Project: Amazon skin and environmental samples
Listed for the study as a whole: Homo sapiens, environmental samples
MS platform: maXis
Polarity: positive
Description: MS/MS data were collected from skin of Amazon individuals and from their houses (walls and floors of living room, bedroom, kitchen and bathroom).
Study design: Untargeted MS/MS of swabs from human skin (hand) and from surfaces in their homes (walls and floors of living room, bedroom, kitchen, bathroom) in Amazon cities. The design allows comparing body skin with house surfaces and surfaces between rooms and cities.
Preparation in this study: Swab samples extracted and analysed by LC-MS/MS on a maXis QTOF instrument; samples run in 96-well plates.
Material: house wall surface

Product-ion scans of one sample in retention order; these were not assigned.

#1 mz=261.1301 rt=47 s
m/z       int (%)
===================
129.0155  9
149.9619  11
154.9944  10
158.9974  15
170.0764  9
172.1022  12
173.0842  10
187.0231  11
188.0496  10
214.1832  12
215.0949  16
218.9757  11
219.9424  10
222.0519  10
234.9431  9
235.0498  9
237.0046  10
239.0289  10
242.1125  9
244.1523  9
259.0383  10
261.1292  100

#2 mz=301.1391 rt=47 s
m/z       int (%)
===================
89.0586   25
102.0707  25
109.0598  20
115.0744  24
139.0022  27
139.0374  19
143.0654  19
172.0996  29
184.0309  26
186.0104  20
190.0478  34
196.0056  19
222.0490  24
234.0724  21
249.1166  23
257.0241  25
257.0837  24
265.0240  21
265.1341  26
279.0973  20
299.1046  19
301.1412  100

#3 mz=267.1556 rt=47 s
m/z       int (%)
===================
97.0268   16
131.0878  21
136.0599  15
145.1011  16
153.0969  20
167.1078  15
168.0652  18
183.0101  15
183.1096  16
185.0436  30
187.1537  18
191.0385  18
198.9502  15
220.9896  16
225.9707  16
231.1403  15
233.0970  16
248.9817  15
249.0026  15
249.1486  16
251.2424  18
267.1552  100

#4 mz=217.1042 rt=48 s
m/z       int (%)
===================
86.0285   10
86.0599   12
119.0452  14
127.0742  13
131.0174  12
150.0132  13
153.0478  15
160.0523  13
173.0876  13
174.9465  11
175.0359  10
181.9951  12
183.1098  15
194.9440  12
198.0094  10
198.0401  13
198.0681  12
198.1465  11
200.1020  10
200.1525  12
207.0456  15
217.1045  100

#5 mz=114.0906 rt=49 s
m/z       int (%)
===================
94.0441   6
95.0513   6
97.0641   7
111.9650  6
114.0906  100

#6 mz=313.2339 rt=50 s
m/z       int (%)
===================
82.0736   22
83.0454   16
84.0540   19
99.1138   15
139.0352  15
148.1151  18
153.0183  15
153.0479  17
154.0530  15
167.0746  19
181.0844  18
183.0973  28
207.0857  16
217.1586  18
238.0528  18
248.2140  15
253.1921  16
262.0519  16
286.0993  15
296.1055  15
296.1465  17
313.2336  100

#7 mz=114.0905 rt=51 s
m/z       int (%)
===================
87.0402   9
97.0268   3
97.0641   10
102.0066  13
114.0904  100

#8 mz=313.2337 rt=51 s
m/z       int (%)
===================
98.0616   10
113.1314  10
114.0595  10
135.9418  11
139.1078  10
165.0583  11
177.0379  11
177.1173  10
182.1185  12
183.1019  22
187.0451  10
199.0924  10
200.0624  12
201.0479  10
217.1615  11
229.0747  13
233.0639  11
261.1997  13
297.0332  11
311.1845  11
311.2231  12
313.2351  100

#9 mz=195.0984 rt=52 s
m/z       int (%)
===================
89.0755   22
96.0385   20
107.0779  29
127.9497  24
135.0508  24
136.0700  30
137.0590  18
141.0208  17
143.9659  25
144.9585  37
153.0508  19
153.9493  20
154.9772  20
162.0302  27
170.0610  23
171.9589  25
172.9929  17
174.0693  27
174.1086  26
177.0459  17
177.0935  28
195.0989  100

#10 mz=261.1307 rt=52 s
m/z       int (%)
===================
109.0964  11
118.9888  11
125.0941  10
135.0808  15
143.1084  10
144.0995  13
146.0823  17
159.1104  13
186.0729  11
196.1060  11
202.0838  11
202.9438  10
214.1718  11
215.0916  16
217.1264  13
226.9283  11
229.1319  10
232.1239  18
244.0904  14
251.0756  14
258.1448  14
261.1303  100

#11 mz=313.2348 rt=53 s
m/z       int (%)
===================
99.1139   10
106.0723  9
137.0964  10
144.1115  12
145.1037  11
147.0645  11
147.1175  11
159.0052  11
167.0156  10
174.0694  12
183.0938  20
208.0538  10
250.0467  11
250.1222  10
273.1185  11
276.1992  9
279.1045  11
283.0910  13
292.0655  15
294.9880  15
297.1534  10
313.2359  100

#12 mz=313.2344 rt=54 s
m/z       int (%)
===================
114.0872  12
118.0848  10
121.9764  10
125.1320  11
147.1176  10
153.0603  10
169.0826  10
179.9893  12
183.0643  12
183.0858  10
186.0894  13
193.9987  12
205.0539  11
222.1235  10
256.0620  11
263.0347  11
268.0106  11
272.0945  11
273.0299  10
294.1229  13
311.1848  10
313.2335  100

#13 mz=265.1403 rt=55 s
m/z       int (%)
===================
99.0447   16
107.0678  17
107.0842  34
109.0975  16
135.0302  14
135.0810  14
147.0428  21
147.0597  14
147.0790  16
165.0712  14
175.0308  18
188.0909  16
189.0710  17
192.0404  16
193.0971  16
195.0163  15
196.9981  18
205.1308  15
229.0208  15
241.0470  17
247.2269  25
265.1408  100

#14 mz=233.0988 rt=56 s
m/z       int (%)
===================
88.0709   13
116.9870  20
136.0393  13
155.0715  13
161.0626  14
172.0942  12
173.0741  15
177.0117  16
185.0089  19
187.0643  14
188.1336  13
192.0404  17
193.0639  12
193.0860  15
197.0846  18
203.0319  15
206.0515  13
215.0831  31
217.0780  17
217.1413  15
223.1291  25
233.1011  100

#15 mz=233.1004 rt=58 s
m/z       int (%)
===================
124.0555  43
127.0361  29
134.0844  19
135.9394  19
153.1609  21
155.1010  26
161.0447  22
164.0763  28
181.0415  35
185.0113  24
187.0314  21
187.0614  25
187.9952  20
193.0471  27
193.0802  25
198.0730  27
199.0962  31
199.1271  21
215.0895  90
217.1058  20
225.0961  28
233.1015  100

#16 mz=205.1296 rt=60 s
m/z       int (%)
===================
76.0414   24
95.0862   27
131.0925  36
147.0451  25
149.0238  29
149.0942  26
158.0815  20
160.1051  29
162.9654  22
164.9715  27
165.0507  23
165.0737  31
169.0463  21
178.1216  23
185.0763  24
187.0969  46
187.1267  22
189.0544  23
195.0634  23
199.0038  23
200.0737  23
205.1314  100

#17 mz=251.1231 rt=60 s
m/z       int (%)
===================
93.0711   19
95.0842   26
97.0308   24
99.0446   23
105.0693  22
125.0252  28
127.0406  25
143.0704  30
145.1012  30
169.1161  21
194.0484  23
197.1180  23
204.9939  20
209.0415  21
212.0879  31
217.1059  25
222.1500  22
233.1034  34
235.1293  21
239.1368  29
243.0883  23
251.1243  100

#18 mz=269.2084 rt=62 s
m/z       int (%)
===================
81.0680   32
98.0575   31
99.0406   25
126.0587  26
128.9998  35
136.0623  25
139.1149  41
155.1034  30
181.0495  28
186.0647  31
189.1199  33
209.0830  30
211.0487  45
223.2090  25
225.0275  29
225.0573  25
229.2126  30
230.2256  28
235.2054  28
245.1631  39
251.1291  32
269.2055  100

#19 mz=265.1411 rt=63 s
m/z       int (%)
===================
95.0800   23
100.0860  24
111.1167  23
113.1335  28
158.9098  29
159.0778  23
161.0144  31
173.0922  23
177.0988  27
182.9054  23
188.0551  42
200.0427  26
204.1692  23
225.1498  31
232.0784  25
242.0354  27
242.0570  23
245.9919  24
247.2293  28
249.1145  25
249.1524  28
265.1390  100

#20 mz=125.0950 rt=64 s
m/z       int (%)
===================
84.9568   5
99.0248   30
107.0827  46
120.9749  12
123.0369  30
125.0958  100

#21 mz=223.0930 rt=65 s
m/z       int (%)
===================
91.0529   19
99.0465   17
121.0638  19
127.0742  18
137.0986  20
140.0498  17
141.9596  19
149.0236  17
153.0897  17
159.9673  16
172.9929  19
173.0322  17
180.1252  21
183.0615  16
183.0964  26
195.0967  17
203.0176  17
203.0884  20
205.0822  23
207.1429  17
214.0788  16
223.0923  100

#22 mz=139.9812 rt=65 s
m/z       int (%)
===================
81.0680   34
95.0513   33
95.0687   25
97.0634   36
97.9711   36
108.9479  30
113.9597  17
114.0914  27
116.9624  25
118.0452  33
120.0364  30
121.0274  35
121.0991  28
121.9653  32
123.0744  25
139.9811  100

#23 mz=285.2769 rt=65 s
m/z       int (%)
===================
83.0889   52
86.1042   42
98.1030   39
127.0720  46
139.1079  40
143.0799  81
155.1803  61
162.9959  41
175.0175  40
183.1556  67
199.0823  55
217.0679  39
220.0983  53
221.0697  44
242.9984  44
251.1293  42
256.0841  56
265.1507  39
267.0310  41
267.1616  44
268.2611  41
285.2776  100

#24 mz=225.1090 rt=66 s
m/z       int (%)
===================
105.0673  12
107.0513  16
109.0642  12
121.1061  20
123.1141  15
125.0916  12
127.0770  13
147.1175  12
155.0754  31
165.0518  13
165.1273  14
166.0893  15
170.0577  14
180.0692  13
183.0992  15
203.0856  15
207.1029  14
207.1385  12
208.0883  14
212.0851  17
214.0992  12
225.1084  100

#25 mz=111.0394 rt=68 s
m/z       int (%)
===================
79.0190   56
80.0154   52
83.0854   38
87.0057   100
99.0135   60
100.0265  10
111.0414  86

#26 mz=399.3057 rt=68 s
m/z       int (%)
===================
101.0956  28
167.1030  28
183.0988  36
195.9753  31
198.0347  34
199.0740  43
208.0196  29
213.1143  38
215.0253  26
221.0758  29
229.0629  27
237.9763  29
239.0887  84
241.1087  48
241.1420  29
243.0946  28
251.0632  30
255.0799  28
263.1281  28
299.1559  36
331.9599  28
399.3080  100

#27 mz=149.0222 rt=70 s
m/z       int (%)
===================
92.0287   43
93.0308   28
95.0474   18
110.0089  33
113.9640  9
121.0296  35
125.0163  43
126.0432  39
130.9583  35
131.0675  23
131.1017  40
132.0641  38
132.1075  36
143.8921  17
149.0231  100

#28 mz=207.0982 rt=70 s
m/z       int (%)
===================
107.0851  44
114.0957  51
120.0844  35
121.1040  39
135.1133  35
135.9419  35
138.1319  36
143.1085  33
145.1037  31
147.0380  31
149.0954  39
150.0230  38
153.0873  33
165.0712  40
165.0970  34
171.1008  50
183.0804  44
189.0517  37
191.0800  33
195.1135  34
200.0682  47
207.0981  100

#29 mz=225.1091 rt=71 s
m/z       int (%)
===================
95.0455   36
99.0468   34
109.1015  43
123.0876  35
125.0563  36
127.1056  32
138.0641  33
151.1120  36
153.0872  30
156.0434  33
169.0489  32
170.0637  32
181.0630  41
183.0973  57
190.9976  36
194.0734  32
204.0415  31
206.0856  34
207.1487  42
208.0998  31
209.1537  31
225.1085  100

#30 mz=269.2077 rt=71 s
m/z       int (%)
===================
99.1158   25
112.9919  21
125.1364  18
127.0855  26
136.0682  19
138.0968  18
139.1009  22
144.0948  21
147.0355  22
149.0481  24
151.0231  19
153.0356  19
175.0649  18
183.0077  19
191.1377  20
210.1237  20
245.0171  20
247.0815  18
263.0184  20
267.0966  26
267.1584  30
269.2073  100
